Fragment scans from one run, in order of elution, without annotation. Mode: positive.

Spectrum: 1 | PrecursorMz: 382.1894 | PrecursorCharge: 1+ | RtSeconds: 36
mz, Rel. Int.
120.081, 100.00
166.086, 98.97
167.090, 9.95
156.077, 7.54
121.084, 7.46
110.072, 6.60
136.076, 6.52
189.123, 6.51
143.118, 4.10
149.060, 3.84
86.097, 3.58
131.049, 3.00
221.043, 2.42
185.092, 2.35
252.073, 2.32
156.102, 2.22
185.042, 2.21
132.102, 2.20
103.055, 2.00
99.045, 1.88
129.102, 1.68
182.082, 1.57
142.086, 1.55
84.045, 1.49
253.093, 1.46
183.102, 1.39
140.069, 1.38
107.049, 1.30
//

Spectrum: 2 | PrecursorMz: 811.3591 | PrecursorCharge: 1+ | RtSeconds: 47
mz, Rel. Int.
110.072, 100.00
811.358, 42.26
508.250, 10.53
665.289, 10.12
239.114, 9.14
536.246, 8.86
267.109, 8.49
413.179, 6.93
258.113, 5.06
249.102, 5.00
111.076, 4.42
171.079, 4.42
183.115, 4.42
143.083, 4.24
666.303, 3.81
518.244, 3.81
211.122, 3.51
509.264, 3.14
84.046, 2.68
153.067, 2.67
167.094, 1.97
363.171, 1.95
377.161, 1.90
221.107, 1.84
83.061, 1.74
193.110, 1.66
93.046, 1.56
222.090, 1.55
//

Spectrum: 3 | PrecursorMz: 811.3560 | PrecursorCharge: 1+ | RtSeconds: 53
mz, Rel. Int.
110.072, 100.00
811.357, 44.14
665.302, 9.55
536.256, 9.01
508.261, 8.84
239.117, 8.64
267.112, 7.24
413.180, 6.08
211.121, 3.82
377.163, 3.38
183.114, 3.11
139.040, 3.07
153.067, 2.89
249.102, 2.86
171.078, 2.67
280.132, 2.42
591.160, 2.39
518.242, 2.30
592.897, 2.11
438.782, 2.08
308.143, 2.07
143.083, 1.92
331.913, 1.89
158.984, 1.86
93.046, 1.81
78.047, 1.69
//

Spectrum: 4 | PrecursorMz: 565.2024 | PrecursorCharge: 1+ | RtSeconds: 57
mz, Rel. Int.
188.070, 100.00
205.097, 32.28
146.060, 17.64
189.074, 13.66
206.101, 3.85
159.092, 2.91
144.081, 2.84
118.065, 2.20
147.065, 1.58
132.082, 1.34
//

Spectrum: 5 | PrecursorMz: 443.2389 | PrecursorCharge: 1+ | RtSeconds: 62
mz, Rel. Int.
188.070, 100.00
205.097, 36.43
239.149, 19.48
146.060, 15.10
189.074, 13.99
89.060, 13.11
133.086, 12.40
206.101, 5.22
407.126, 4.80
283.037, 4.65
159.091, 3.17
240.152, 2.54
144.080, 1.82
177.112, 1.79
147.063, 1.57
118.066, 1.53
86.097, 1.36
132.081, 1.34
408.128, 1.33
267.041, 1.27
170.059, 1.16
355.094, 1.03
195.123, 1.02
229.118, 1.02
//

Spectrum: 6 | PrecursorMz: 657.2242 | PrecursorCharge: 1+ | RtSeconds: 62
mz, Rel. Int.
188.071, 100.00
205.097, 33.11
146.060, 19.32
189.074, 13.42
206.104, 4.53
144.083, 3.16
188.047, 3.10
159.094, 2.91
291.092, 2.48
139.041, 2.32
118.066, 1.70
//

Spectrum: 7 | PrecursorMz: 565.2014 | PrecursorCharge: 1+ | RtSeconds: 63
mz, Rel. Int.
188.070, 100.00
205.097, 34.38
146.060, 18.01
189.074, 13.79
206.100, 4.49
159.092, 2.94
144.081, 2.71
118.065, 2.02
147.063, 1.87
132.081, 1.28
//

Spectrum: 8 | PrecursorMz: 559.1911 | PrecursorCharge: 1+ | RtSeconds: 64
mz, Rel. Int.
188.070, 100.00
205.097, 31.49
146.060, 21.19
189.074, 13.99
206.100, 3.66
144.081, 3.56
159.092, 3.20
118.067, 2.31
147.065, 2.30
132.081, 1.75
163.041, 1.29
190.079, 1.13
170.062, 1.08
//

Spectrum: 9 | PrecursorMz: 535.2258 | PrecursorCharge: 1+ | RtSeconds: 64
mz, Rel. Int.
188.070, 100.00
205.097, 35.08
146.060, 17.59
189.074, 12.94
206.101, 4.70
198.087, 3.79
181.074, 3.07
144.081, 2.99
159.092, 2.88
163.041, 2.42
147.065, 1.99
187.111, 1.95
86.098, 1.84
118.067, 1.45
//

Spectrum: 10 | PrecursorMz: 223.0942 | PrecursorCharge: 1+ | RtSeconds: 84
mz, Rel. Int.
223.094, 100.00
207.100, 6.00
123.081, 5.84
95.050, 5.67
149.096, 5.65
207.138, 5.14
109.065, 4.56
99.045, 4.24
107.086, 3.83
177.093, 3.75
111.081, 3.74
119.087, 3.50
174.078, 3.34
104.053, 3.23
165.091, 3.03
121.103, 3.00
205.088, 2.99
135.080, 2.80
105.070, 2.75
84.081, 2.66
121.065, 2.62
147.082, 2.53
165.054, 2.49
137.096, 2.45
93.070, 2.44
141.091, 2.35
95.086, 2.33
113.061, 2.22
//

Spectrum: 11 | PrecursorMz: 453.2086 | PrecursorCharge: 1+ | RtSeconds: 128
mz, Rel. Int.
453.209, 100.00
136.076, 0.63
86.097, 0.54
//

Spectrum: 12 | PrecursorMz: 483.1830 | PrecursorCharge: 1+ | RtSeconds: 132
mz, Rel. Int.
483.184, 100.00
137.060, 1.70
215.139, 1.38
184.073, 0.99
86.097, 0.91
303.087, 0.75
138.063, 0.75
351.141, 0.62
275.073, 0.55
//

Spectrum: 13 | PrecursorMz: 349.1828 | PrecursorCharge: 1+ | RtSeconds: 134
mz, Rel. Int.
349.183, 100.00
86.097, 3.36
116.071, 3.05
99.044, 2.91
120.081, 2.78
207.114, 2.41
109.066, 2.19
95.050, 1.97
125.098, 1.92
97.029, 1.86
149.096, 1.76
95.086, 1.71
93.071, 1.54
107.087, 1.53
107.051, 1.52
110.073, 1.47
97.066, 1.46
84.082, 1.46
129.104, 1.42
87.045, 1.36
127.077, 1.35
121.066, 1.34
123.082, 1.31
85.030, 1.29
137.098, 1.28
165.093, 1.27
135.082, 1.26
125.061, 1.25
//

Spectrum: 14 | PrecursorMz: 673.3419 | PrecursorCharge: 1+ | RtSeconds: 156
mz, Rel. Int.
673.341, 100.00
181.049, 9.91
137.060, 3.41
151.039, 2.28
163.075, 1.99
327.160, 1.67
86.098, 1.51
182.055, 1.13
110.073, 0.97
129.104, 0.92
89.061, 0.86
184.076, 0.82
81.035, 0.75
151.077, 0.69
155.073, 0.69
113.036, 0.68
133.065, 0.62
//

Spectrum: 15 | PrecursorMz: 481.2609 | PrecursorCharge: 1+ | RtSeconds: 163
mz, Rel. Int.
481.262, 100.00
137.060, 40.89
297.112, 5.05
285.112, 5.03
151.039, 3.89
138.063, 3.77
265.085, 3.51
181.049, 3.07
137.024, 1.82
161.060, 1.42
421.165, 1.32
167.070, 1.10
298.115, 1.05
267.100, 1.01
286.115, 1.00
141.055, 0.99
433.164, 0.96
277.084, 0.95
266.089, 0.88
221.060, 0.84
259.095, 0.78
237.091, 0.76
401.137, 0.74
122.036, 0.71
309.112, 0.71
109.065, 0.67
253.088, 0.65
465.249, 0.63
//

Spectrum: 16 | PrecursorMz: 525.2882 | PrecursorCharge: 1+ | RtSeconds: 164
mz, Rel. Int.
525.288, 100.00
181.049, 23.97
151.039, 2.48
182.053, 2.19
509.127, 1.62
137.060, 1.49
199.060, 1.10
155.070, 0.99
95.050, 0.94
325.092, 0.90
184.073, 0.85
86.097, 0.72
140.047, 0.67
167.070, 0.66
163.075, 0.64
109.065, 0.63
123.044, 0.63
85.029, 0.61
343.103, 0.60
151.075, 0.55
120.081, 0.53
265.142, 0.52
99.044, 0.50
//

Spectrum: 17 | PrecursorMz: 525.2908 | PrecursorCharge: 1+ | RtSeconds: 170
mz, Rel. Int.
525.288, 100.00
181.049, 17.53
137.060, 2.14
151.039, 1.95
182.053, 1.81
151.075, 1.31
163.075, 1.18
332.157, 1.07
155.070, 0.91
85.029, 0.91
199.060, 0.88
331.153, 0.87
184.073, 0.86
86.097, 0.67
140.068, 0.65
325.091, 0.64
95.050, 0.60
123.044, 0.56
343.102, 0.55
109.065, 0.54
123.080, 0.54
131.049, 0.54
140.047, 0.53
287.128, 0.53
99.045, 0.53
163.039, 0.52
125.096, 0.50
//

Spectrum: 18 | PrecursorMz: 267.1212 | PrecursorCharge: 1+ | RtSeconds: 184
mz, Rel. Int.
267.124, 100.00
99.044, 19.27
249.152, 17.77
123.081, 13.77
209.117, 11.97
191.107, 11.54
121.101, 10.90
249.115, 10.76
231.138, 10.75
109.065, 10.71
81.070, 10.66
93.070, 9.97
149.096, 9.97
107.086, 9.96
121.065, 9.69
167.106, 9.25
119.086, 8.90
95.050, 8.83
85.065, 8.72
95.086, 8.61
105.070, 8.61
145.101, 8.39
183.102, 8.30
189.127, 8.25
133.101, 8.23
245.047, 7.89
131.086, 7.53
139.075, 7.53
//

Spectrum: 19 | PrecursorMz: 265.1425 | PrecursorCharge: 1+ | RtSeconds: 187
mz, Rel. Int.
265.141, 100.00
99.044, 45.46
249.152, 37.99
105.034, 29.61
109.065, 28.08
249.116, 26.71
151.075, 26.66
123.081, 26.54
209.117, 26.27
93.070, 24.58
231.142, 22.77
121.101, 22.55
95.086, 22.45
107.086, 21.95
191.107, 21.90
121.066, 21.86
95.050, 21.61
149.096, 21.56
145.101, 20.90
205.126, 20.68
119.086, 20.59
247.138, 20.19
135.080, 20.15
189.130, 19.80
97.065, 17.82
205.086, 17.69
161.096, 17.33
167.107, 17.22
//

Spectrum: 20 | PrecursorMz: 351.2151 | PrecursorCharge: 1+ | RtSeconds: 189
mz, Rel. Int.
351.220, 100.00
99.044, 6.87
109.065, 5.78
333.211, 4.92
123.081, 4.48
125.096, 4.37
293.178, 4.07
107.086, 3.96
93.070, 3.77
153.091, 3.52
95.086, 3.51
149.098, 3.43
165.091, 3.20
111.081, 3.05
135.080, 2.99
85.065, 2.91
195.101, 2.91
121.101, 2.82
335.189, 2.65
167.109, 2.62
101.060, 2.55
183.104, 2.53
119.086, 2.53
147.117, 2.49
251.125, 2.47
127.076, 2.46
151.112, 2.46
151.075, 2.44
//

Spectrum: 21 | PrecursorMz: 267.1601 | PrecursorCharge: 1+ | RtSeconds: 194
mz, Rel. Int.
267.157, 100.00
99.044, 50.10
249.148, 42.14
209.117, 42.02
183.102, 41.06
109.065, 37.21
123.081, 35.64
121.101, 33.25
231.138, 32.03
81.070, 31.64
93.070, 30.86
191.107, 30.35
95.086, 28.86
189.127, 26.98
107.087, 25.63
145.101, 25.61
147.117, 25.00
119.086, 24.58
167.109, 24.11
133.101, 24.02
105.070, 23.45
101.060, 23.00
125.096, 22.81
111.081, 22.07
85.066, 21.73
123.117, 21.70
127.075, 21.63
149.098, 21.03
//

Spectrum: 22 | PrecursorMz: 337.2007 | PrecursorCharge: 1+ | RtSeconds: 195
mz, Rel. Int.
337.198, 100.00
176.070, 7.39
99.044, 6.14
107.049, 5.88
109.065, 5.62
123.081, 5.34
93.070, 4.61
95.050, 4.28
107.086, 4.01
125.096, 3.93
130.065, 3.80
95.086, 3.78
319.195, 3.67
135.080, 3.58
153.091, 3.54
149.096, 3.45
177.076, 3.34
81.070, 3.25
163.075, 3.25
321.174, 3.23
279.162, 2.98
137.098, 2.91
133.101, 2.86
119.086, 2.78
97.065, 2.73
141.091, 2.71
151.075, 2.70
145.103, 2.58
//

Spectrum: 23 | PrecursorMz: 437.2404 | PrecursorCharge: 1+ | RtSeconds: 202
mz, Rel. Int.
437.238, 100.00
125.096, 3.07
95.086, 3.00
107.086, 2.89
99.044, 2.23
123.081, 2.13
109.065, 2.12
95.050, 2.00
93.070, 1.97
419.242, 1.94
245.138, 1.80
119.086, 1.69
97.065, 1.64
421.266, 1.64
135.081, 1.62
403.232, 1.62
81.071, 1.60
393.226, 1.59
153.091, 1.57
109.102, 1.55
111.081, 1.55
165.091, 1.54
141.091, 1.53
149.096, 1.47
125.060, 1.45
127.075, 1.44
151.075, 1.42
121.065, 1.35
//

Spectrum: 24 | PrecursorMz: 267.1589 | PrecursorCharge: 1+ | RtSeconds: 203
mz, Rel. Int.
267.162, 100.00
249.152, 59.57
99.044, 56.05
183.102, 53.37
95.086, 42.21
107.086, 39.01
191.106, 38.53
121.101, 38.38
123.081, 38.06
209.117, 38.06
81.070, 37.99
231.138, 36.38
93.070, 36.30
109.065, 34.74
135.080, 32.20
165.091, 30.08
85.065, 28.49
97.065, 27.05
189.130, 26.81
167.107, 26.20
149.096, 26.00
101.060, 25.17
125.060, 24.45
145.101, 24.44
119.086, 24.37
105.070, 24.22
111.081, 23.23
147.117, 23.19
//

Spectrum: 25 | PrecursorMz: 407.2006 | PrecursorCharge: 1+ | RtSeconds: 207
mz, Rel. Int.
125.096, 100.00
99.045, 98.32
109.065, 96.64
123.081, 85.42
107.086, 83.88
251.125, 81.92
123.044, 80.75
95.050, 70.00
389.199, 66.96
165.091, 66.17
227.127, 66.03
373.195, 63.83
95.086, 63.22
149.096, 62.90
135.080, 62.66
85.065, 59.77
153.091, 56.07
121.101, 55.65
93.070, 53.79
120.081, 52.52
119.086, 51.50
97.065, 49.91
81.070, 49.77
121.066, 48.22
83.050, 47.90
133.101, 46.54
109.102, 46.05
86.097, 45.93
//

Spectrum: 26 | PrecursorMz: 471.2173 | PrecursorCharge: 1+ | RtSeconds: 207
mz, Rel. Int.
471.218, 100.00
125.096, 15.19
227.089, 13.68
129.091, 12.23
99.044, 10.72
123.081, 10.07
107.086, 9.75
109.065, 8.70
149.096, 8.14
95.086, 8.11
81.070, 7.34
165.091, 7.32
119.086, 6.89
143.107, 6.81
267.120, 6.81
95.050, 6.59
93.070, 6.51
153.091, 6.51
97.102, 6.42
89.060, 6.24
163.112, 6.24
121.101, 6.24
111.081, 6.14
189.114, 6.05
97.065, 5.97
183.102, 5.85
127.076, 5.76
209.120, 5.66
//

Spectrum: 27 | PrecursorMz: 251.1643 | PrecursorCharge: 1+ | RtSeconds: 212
mz, Rel. Int.
251.162, 100.00
93.070, 11.13
133.101, 9.99
125.096, 9.78
123.081, 8.81
107.086, 8.54
233.153, 8.37
95.086, 7.43
175.112, 7.42
99.044, 7.00
109.065, 6.82
151.112, 6.65
85.065, 5.99
105.070, 5.66
81.070, 4.99
109.101, 4.78
147.117, 4.76
119.086, 4.63
145.101, 4.63
95.050, 4.37
149.096, 4.31
135.080, 3.99
121.101, 3.95
157.101, 3.60
111.081, 3.55
233.117, 3.27
215.143, 3.20
137.096, 3.18
//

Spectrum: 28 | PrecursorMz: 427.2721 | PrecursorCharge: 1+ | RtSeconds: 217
mz, Rel. Int.
427.274, 100.00
109.065, 10.17
99.044, 9.84
107.086, 9.56
125.096, 9.11
83.050, 7.40
149.096, 6.48
95.050, 6.38
93.070, 6.30
123.081, 6.18
95.086, 5.73
81.070, 5.45
151.039, 4.90
121.101, 4.66
153.091, 4.63
167.107, 4.54
123.044, 4.52
119.086, 4.32
127.075, 4.32
85.065, 4.14
111.081, 4.09
109.103, 4.00
97.102, 3.95
165.091, 3.83
133.101, 3.81
275.128, 3.78
97.065, 3.74
189.114, 3.74
//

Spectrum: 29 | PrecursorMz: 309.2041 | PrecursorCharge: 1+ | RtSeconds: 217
mz, Rel. Int.
291.200, 100.00
99.044, 93.99
123.081, 76.55
107.086, 64.13
125.096, 59.75
137.060, 57.22
121.101, 51.68
109.065, 50.86
93.070, 49.87
163.112, 48.58
95.086, 48.02
109.101, 46.18
107.049, 44.12
81.070, 42.83
151.112, 41.24
85.065, 41.17
162.067, 41.15
83.050, 41.09
149.096, 41.00
105.070, 40.16
133.065, 39.99
99.081, 39.65
119.086, 39.33
149.060, 37.95
205.122, 37.63
127.076, 37.50
133.101, 37.24
153.091, 37.18
//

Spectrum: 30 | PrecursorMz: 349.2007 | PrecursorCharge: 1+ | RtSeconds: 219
mz, Rel. Int.
349.199, 100.00
99.044, 6.62
333.205, 5.76
175.073, 5.44
183.102, 5.30
107.086, 4.83
125.096, 4.63
93.070, 4.56
109.065, 4.24
209.117, 4.13
293.175, 3.96
95.086, 3.95
190.097, 3.95
149.096, 3.88
111.081, 3.74
81.070, 3.54
123.081, 3.52
135.080, 3.41
165.091, 3.26
133.063, 3.20
133.101, 3.19
145.101, 3.18
147.117, 3.05
315.195, 3.00
153.091, 2.98
167.107, 2.93
119.086, 2.93
101.060, 2.80
//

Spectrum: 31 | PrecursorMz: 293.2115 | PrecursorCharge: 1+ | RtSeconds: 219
mz, Rel. Int.
107.086, 100.00
275.205, 94.01
293.216, 90.66
149.096, 82.55
95.086, 82.08
125.096, 80.14
81.070, 75.91
99.044, 75.62
123.081, 75.38
93.070, 73.15
151.112, 72.74
127.112, 70.51
109.065, 65.57
133.101, 65.51
119.086, 62.51
99.081, 59.11
121.101, 57.58
95.050, 56.23
147.117, 55.96
105.070, 55.02
127.075, 54.20
109.101, 53.38
209.117, 53.20
145.101, 49.56
135.080, 49.12
137.096, 47.65
155.107, 47.65
277.184, 45.77
//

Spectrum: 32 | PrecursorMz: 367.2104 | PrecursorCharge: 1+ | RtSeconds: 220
mz, Rel. Int.
367.215, 100.00
99.044, 13.07
107.086, 11.29
93.070, 10.11
95.086, 9.95
109.065, 9.84
81.070, 9.30
123.081, 9.23
125.096, 9.22
111.081, 8.42
109.101, 8.16
151.112, 7.86
95.050, 7.64
349.204, 7.62
97.065, 7.50
121.101, 7.48
149.096, 7.39
135.080, 7.10
137.096, 6.82
165.091, 6.77
119.086, 6.76
183.101, 6.49
163.112, 6.12
267.158, 6.07
101.060, 6.06
153.091, 5.86
133.101, 5.85
147.117, 5.83
//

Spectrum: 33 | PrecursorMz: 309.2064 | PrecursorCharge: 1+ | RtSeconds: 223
mz, Rel. Int.
291.195, 100.00
205.122, 95.75
99.044, 91.65
309.209, 84.08
223.133, 80.18
125.096, 57.62
127.112, 46.88
123.081, 44.60
107.086, 44.53
95.086, 40.89
109.065, 40.82
163.112, 35.89
273.188, 35.62
93.070, 34.40
81.070, 32.98
99.081, 32.67
153.091, 32.59
135.080, 32.42
109.102, 31.64
193.122, 31.59
137.096, 31.57
165.091, 31.37
149.096, 31.18
275.205, 30.52
133.101, 30.47
293.216, 30.40
147.117, 30.15
119.086, 30.03
//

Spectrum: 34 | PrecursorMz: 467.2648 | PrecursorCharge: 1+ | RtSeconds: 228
mz, Rel. Int.
125.096, 100.00
251.129, 84.93
123.082, 78.35
107.086, 74.65
99.044, 72.41
449.260, 71.14
121.040, 71.07
227.127, 65.26
95.086, 64.72
123.044, 63.98
351.178, 60.60
97.102, 55.40
93.070, 53.35
189.115, 52.23
81.070, 50.13
149.096, 46.10
95.050, 45.91
109.065, 43.52
245.142, 42.34
109.101, 42.27
153.091, 38.79
97.065, 37.64
163.112, 36.85
111.082, 36.81
119.087, 36.78
135.082, 34.96
151.075, 34.04
105.070, 33.91
//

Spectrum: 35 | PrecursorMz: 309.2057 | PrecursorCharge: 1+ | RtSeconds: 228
mz, Rel. Int.
291.195, 100.00
125.096, 89.75
309.209, 86.13
107.086, 74.46
99.044, 66.80
123.081, 65.33
93.070, 61.67
95.086, 60.25
167.070, 59.91
109.101, 59.38
293.216, 56.30
127.112, 51.90
99.081, 51.42
275.205, 48.12
121.101, 47.44
163.112, 46.17
133.101, 44.46
273.189, 43.29
119.086, 43.24
151.112, 42.87
109.065, 41.21
149.096, 40.58
205.126, 40.16
81.070, 40.14
111.081, 37.06
137.096, 34.08
85.065, 33.67
135.081, 32.30
//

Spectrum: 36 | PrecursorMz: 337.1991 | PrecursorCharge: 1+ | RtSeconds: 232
mz, Rel. Int.
337.198, 100.00
95.086, 8.99
81.070, 8.39
125.096, 8.12
107.086, 7.80
109.065, 7.42
123.081, 7.29
99.044, 7.23
133.103, 6.67
93.070, 6.60
109.102, 6.27
149.096, 6.03
95.051, 5.85
153.091, 5.76
307.096, 5.58
145.101, 5.16
151.112, 4.88
97.065, 4.79
121.101, 4.75
119.087, 4.57
111.081, 4.56
105.070, 4.55
127.112, 4.49
183.101, 4.29
319.195, 4.24
321.174, 4.07
135.082, 3.93
163.075, 3.87
//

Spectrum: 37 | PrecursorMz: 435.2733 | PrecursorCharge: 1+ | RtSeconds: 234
mz, Rel. Int.
435.279, 100.00
209.080, 7.31
167.070, 6.70
125.096, 5.64
377.231, 5.33
177.055, 5.04
181.050, 4.89
99.044, 4.74
149.060, 4.68
107.086, 4.62
93.070, 4.52
109.066, 4.21
123.080, 3.94
153.091, 3.82
95.086, 3.74
181.086, 3.74
149.096, 3.28
121.065, 3.23
109.102, 3.08
227.131, 3.05
95.050, 3.04
293.140, 3.01
81.070, 2.99
135.080, 2.86
417.270, 2.84
183.102, 2.73
121.101, 2.72
119.086, 2.67
//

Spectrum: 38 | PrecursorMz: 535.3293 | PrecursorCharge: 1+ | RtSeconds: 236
mz, Rel. Int.
535.328, 100.00
309.166, 6.38
125.096, 5.87
137.060, 5.36
419.245, 5.12
517.319, 4.91
335.183, 4.13
107.086, 3.81
477.289, 3.37
251.125, 3.25
99.044, 3.15
109.102, 3.07
379.208, 3.02
123.081, 2.99
109.065, 2.81
93.070, 2.77
95.050, 2.72
121.101, 2.67
519.335, 2.64
135.081, 2.60
95.086, 2.57
119.086, 2.48
151.075, 2.44
89.060, 2.41
163.112, 2.37
153.091, 2.37
81.070, 2.34
227.127, 2.29
//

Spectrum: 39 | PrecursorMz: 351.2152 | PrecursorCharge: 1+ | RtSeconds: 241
mz, Rel. Int.
351.220, 100.00
95.086, 10.42
107.086, 8.28
99.044, 7.76
123.081, 7.62
81.070, 7.17
333.210, 7.14
93.070, 6.67
121.101, 6.27
125.096, 6.11
109.065, 5.94
133.101, 5.53
289.073, 5.38
119.086, 5.36
183.101, 5.22
149.096, 4.95
151.112, 4.94
135.081, 4.71
109.101, 4.68
105.070, 4.59
153.091, 4.31
95.050, 4.27
85.065, 4.14
111.081, 4.04
97.065, 3.92
163.114, 3.81
137.096, 3.77
145.101, 3.75
//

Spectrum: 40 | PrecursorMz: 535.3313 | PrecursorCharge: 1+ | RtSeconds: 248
mz, Rel. Int.
535.328, 100.00
125.096, 8.42
477.284, 6.85
419.242, 6.58
335.183, 6.16
107.086, 5.63
184.073, 5.40
123.081, 5.11
137.060, 4.64
95.086, 4.43
149.096, 4.36
379.209, 4.33
109.065, 4.31
93.070, 4.28
133.101, 4.05
99.045, 3.88
95.050, 3.88
309.168, 3.77
393.228, 3.75
81.071, 3.65
109.101, 3.52
517.320, 3.52
97.102, 3.30
119.086, 3.25
227.127, 3.23
251.125, 3.15
165.091, 3.14
145.101, 3.07
//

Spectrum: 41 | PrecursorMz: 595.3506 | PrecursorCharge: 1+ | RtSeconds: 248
mz, Rel. Int.
595.347, 100.00
379.209, 32.37
125.096, 30.05
167.070, 28.27
107.086, 24.72
89.060, 22.24
95.086, 20.74
123.081, 19.47
109.065, 18.79
193.120, 17.77
93.070, 17.68
99.044, 17.27
95.050, 16.66
133.086, 15.91
437.252, 14.59
149.096, 13.77
135.081, 13.26
85.065, 12.90
137.060, 12.88
81.070, 12.60
109.101, 12.35
121.102, 12.26
111.081, 12.04
181.050, 12.02
145.101, 11.18
227.127, 11.11
119.086, 10.91
105.070, 10.34
//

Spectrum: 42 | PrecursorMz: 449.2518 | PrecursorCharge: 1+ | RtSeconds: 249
mz, Rel. Int.
193.120, 100.00
125.096, 97.06
227.127, 91.90
139.050, 81.51
99.044, 72.94
351.220, 72.86
245.142, 69.84
189.115, 67.98
93.070, 62.42
107.086, 62.18
105.070, 59.01
95.086, 58.21
109.065, 58.02
415.242, 57.98
137.060, 56.19
123.081, 55.48
164.107, 53.10
81.071, 52.62
165.091, 52.10
135.080, 50.99
133.101, 50.79
109.101, 49.48
149.096, 48.81
191.105, 47.06
433.261, 46.43
121.101, 46.11
183.102, 44.40
119.086, 44.09
//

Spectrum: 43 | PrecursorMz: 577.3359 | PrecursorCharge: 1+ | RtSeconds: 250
mz, Rel. Int.
577.335, 100.00
125.096, 16.82
95.050, 13.68
201.127, 13.46
107.086, 12.22
463.268, 11.46
143.086, 10.57
81.070, 10.01
95.086, 9.70
93.070, 9.28
89.060, 8.84
83.050, 8.81
189.115, 8.42
109.065, 8.36
521.307, 8.14
437.251, 8.01
363.220, 7.76
109.102, 7.70
461.249, 7.60
99.045, 7.59
121.101, 7.43
123.081, 7.42
227.131, 7.17
159.117, 7.10
119.086, 6.97
97.102, 6.57
519.293, 6.57
149.096, 6.54
//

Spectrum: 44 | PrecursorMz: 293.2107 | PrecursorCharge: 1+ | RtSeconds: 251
mz, Rel. Int.
151.112, 100.00
95.050, 72.10
93.070, 55.57
95.086, 45.86
107.086, 44.30
99.081, 43.87
81.070, 41.13
275.205, 34.88
133.101, 34.45
109.101, 33.93
165.127, 33.08
121.101, 32.84
123.081, 32.25
119.086, 31.54
107.049, 31.39
149.096, 29.43
125.096, 29.42
277.220, 28.10
137.096, 27.36
277.184, 26.60
147.117, 26.35
99.044, 25.64
277.148, 24.76
127.112, 24.51
105.070, 24.27
109.065, 22.91
111.081, 22.87
163.112, 22.64
//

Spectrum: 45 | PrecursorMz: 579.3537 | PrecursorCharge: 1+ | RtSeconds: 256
mz, Rel. Int.
579.352, 100.00
125.096, 15.23
463.268, 15.22
437.251, 11.60
184.073, 11.38
89.060, 10.38
107.086, 8.97
521.308, 8.56
123.080, 8.54
363.213, 8.43
95.086, 7.72
99.044, 7.55
93.070, 7.53
109.065, 6.97
167.070, 6.74
81.070, 6.71
149.096, 6.49
95.050, 6.42
85.065, 6.31
153.091, 6.31
379.208, 6.11
119.085, 6.10
109.102, 5.85
133.086, 5.73
227.127, 5.72
165.090, 5.60
83.050, 5.42
151.112, 5.34
//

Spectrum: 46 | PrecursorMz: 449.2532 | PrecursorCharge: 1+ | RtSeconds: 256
mz, Rel. Int.
125.096, 100.00
107.086, 90.25
227.127, 85.33
95.086, 75.92
189.114, 71.58
109.065, 68.38
99.044, 67.83
245.142, 65.21
123.080, 64.75
93.070, 64.00
81.070, 62.08
133.101, 60.92
97.102, 51.00
105.070, 49.29
121.101, 48.54
165.090, 46.38
163.112, 45.83
433.258, 45.00
415.232, 43.33
135.080, 41.67
130.050, 41.54
183.101, 40.98
149.098, 40.94
97.065, 40.83
119.087, 40.73
109.102, 39.46
111.081, 39.40
151.114, 37.35
//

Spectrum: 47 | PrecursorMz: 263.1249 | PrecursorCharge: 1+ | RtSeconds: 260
mz, Rel. Int.
135.080, 100.00
81.070, 98.10
99.044, 84.32
107.087, 82.81
95.087, 80.14
163.112, 78.58
95.050, 66.07
105.070, 64.65
109.065, 64.65
119.087, 64.17
193.086, 63.49
93.070, 62.17
151.076, 62.07
247.132, 59.49
133.101, 57.01
145.103, 55.40
205.126, 54.58
121.102, 51.66
135.117, 48.13
123.081, 46.71
147.117, 43.62
97.066, 43.45
109.101, 43.14
149.096, 40.85
161.098, 39.44
111.081, 39.09
133.065, 38.41
137.096, 37.63
//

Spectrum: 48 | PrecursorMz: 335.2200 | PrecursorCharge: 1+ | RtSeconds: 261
mz, Rel. Int.
335.225, 100.00
95.086, 7.35
107.086, 6.71
123.081, 6.40
125.098, 6.37
81.070, 6.15
93.071, 6.00
317.216, 5.94
109.102, 5.45
121.102, 5.33
119.086, 4.93
149.096, 4.79
133.103, 4.70
99.046, 4.62
151.112, 4.56
135.080, 4.45
109.066, 4.43
176.070, 4.31
95.050, 3.99
105.071, 3.82
135.117, 3.76
85.066, 3.75
145.101, 3.55
127.075, 3.50
99.081, 3.48
291.200, 3.34
97.066, 3.32
167.106, 3.29
//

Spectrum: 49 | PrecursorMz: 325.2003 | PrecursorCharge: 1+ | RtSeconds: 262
mz, Rel. Int.
325.204, 100.00
130.050, 99.56
95.086, 96.97
107.086, 89.55
89.060, 88.72
163.039, 86.62
93.070, 82.37
289.184, 78.91
81.070, 76.51
125.096, 74.80
109.101, 71.92
307.195, 68.65
121.101, 68.26
123.081, 65.92
99.081, 65.48
99.044, 64.84
291.200, 58.30
109.065, 56.30
133.086, 54.74
163.112, 53.17
133.101, 51.22
135.080, 51.03
153.091, 50.73
137.098, 49.44
137.060, 47.88
83.050, 47.75
154.123, 47.27
97.065, 47.12
//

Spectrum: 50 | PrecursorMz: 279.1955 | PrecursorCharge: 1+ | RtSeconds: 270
mz, Rel. Int.
95.086, 100.00
81.070, 83.20
99.044, 74.76
279.199, 55.27
109.101, 54.20
107.086, 38.18
93.070, 37.43
121.101, 35.91
123.117, 32.45
151.112, 31.27
99.081, 29.81
193.086, 29.71
109.065, 29.10
95.050, 28.44
263.168, 27.69
147.117, 26.10
149.023, 25.93
105.070, 25.83
119.086, 25.66
135.117, 23.86
91.055, 20.81
123.081, 19.67
125.096, 19.19
125.060, 18.59
133.101, 18.58
79.055, 18.29
135.081, 18.15
111.081, 17.32
//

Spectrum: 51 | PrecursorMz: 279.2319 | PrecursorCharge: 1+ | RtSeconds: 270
mz, Rel. Int.
81.070, 100.00
95.086, 96.24
99.044, 91.21
109.101, 54.74
107.086, 43.33
93.070, 42.99
121.101, 41.50
193.086, 38.84
263.168, 38.13
109.065, 37.55
151.112, 35.30
99.081, 31.86
123.117, 31.08
119.086, 29.91
95.050, 29.30
147.117, 28.64
149.023, 26.00
135.117, 25.81
105.070, 25.51
123.081, 24.76
133.101, 22.68
135.080, 21.92
79.055, 20.92
163.112, 20.48
125.096, 18.96
165.127, 18.58
261.185, 18.52
111.081, 18.40
//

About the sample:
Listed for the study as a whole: Homo sapiens, environmental samples
MS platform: Orbitrap (Q-Exactive)
Preparation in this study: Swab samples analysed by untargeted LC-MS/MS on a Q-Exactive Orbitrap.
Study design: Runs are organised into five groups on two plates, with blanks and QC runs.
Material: swab
MassIVE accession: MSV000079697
